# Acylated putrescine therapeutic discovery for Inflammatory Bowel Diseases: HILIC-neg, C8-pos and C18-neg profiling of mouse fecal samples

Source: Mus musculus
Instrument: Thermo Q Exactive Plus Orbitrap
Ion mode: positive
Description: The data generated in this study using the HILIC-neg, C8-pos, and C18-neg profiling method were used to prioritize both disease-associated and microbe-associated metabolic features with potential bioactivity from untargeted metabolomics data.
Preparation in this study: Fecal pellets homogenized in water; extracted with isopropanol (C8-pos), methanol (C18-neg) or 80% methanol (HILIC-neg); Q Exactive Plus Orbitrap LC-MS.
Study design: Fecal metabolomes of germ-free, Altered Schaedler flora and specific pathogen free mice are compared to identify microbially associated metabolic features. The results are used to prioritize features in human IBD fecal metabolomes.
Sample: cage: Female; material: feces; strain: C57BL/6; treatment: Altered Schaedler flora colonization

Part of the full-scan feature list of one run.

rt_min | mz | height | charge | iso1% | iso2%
11.73 | 575.503 | 1.8e5 | - | - | -
11.74 | 810.754 | 9.1e5 | 1 | 51 | 20
11.74 | 869.699 | 8.5e5 | 1 | 65 | -
11.74 | 815.709 | 1.9e5 | 1 | 53 | -
11.77 | 891.741 | 4.9e5 | 1 | 64 | -
11.77 | 930.760 | 3.2e5 | - | - | -
11.78 | 929.756 | 4.9e5 | - | - | -
11.82 | 601.519 | 1.9e5 | 1 | 49 | -
11.83 | 836.770 | 2.1e5 | - | - | -
11.83 | 941.710 | 1.9e5 | 1 | 76 | -
11.85 | 883.738 | 2.0e5 | - | - | -
11.85 | 961.598 | 2.5e5 | 3 | 95 | -
11.88 | 396.371 | 9.7e5 | - | - | -
11.88 | 713.564 | 3.9e5 | 1 | 56 | -
11.88 | 675.607 | 3.7e5 | 1 | 44 | 27
11.88 | 961.265 | 2.3e5 | - | - | -
11.89 | 829.725 | 6.8e5 | 1 | 55 | 16
11.89 | 397.383 | 6.5e5 | 1 | 35 | -
11.89 | 838.786 | 2.3e5 | 1 | 64 | 23
11.89 | 867.741 | 2.0e5 | 1 | 62 | -
11.90 | 862.786 | 5.7e5 | 1 | 55 | -
11.90 | 710.681 | 2.3e5 | - | - | -
11.91 | 258.206 | 8.1e5 | - | - | -
11.91 | 924.737 | 1.9e5 | - | - | -
11.92 | 908.766 | 8.1e5 | - | - | -
11.92 | 862.857 | 4.2e5 | 1 | 59 | -
11.92 | 942.824 | 2.1e5 | - | - | -
11.92 | 601.519 | 2.0e5 | 1 | 40 | -
11.92 | 901.731 | 2.3e5 | - | - | -
11.92 | 883.778 | 1.9e5 | 1 | 72 | -
11.94 | 720.666 | 3.9e5 | 1 | 71 | 23
11.98 | 864.802 | 6.2e5 | 1 | 60 | -
11.98 | 831.722 | 1.9e5 | 1 | 50 | -
11.98 | 701.563 | 4.1e5 | 1 | 53 | 17
11.98 | 871.716 | 3.1e5 | 1 | 68 | 30
11.99 | 940.833 | 3.7e5 | 1 | 76 | -
12.00 | 888.802 | 7.8e5 | - | - | -
12.00 | 893.758 | 2.8e5 | 1 | 85 | 31
12.00 | 647.575 | 1.8e5 | 1 | 58 | -
12.01 | 853.797 | 3.3e5 | 1 | 36 | -
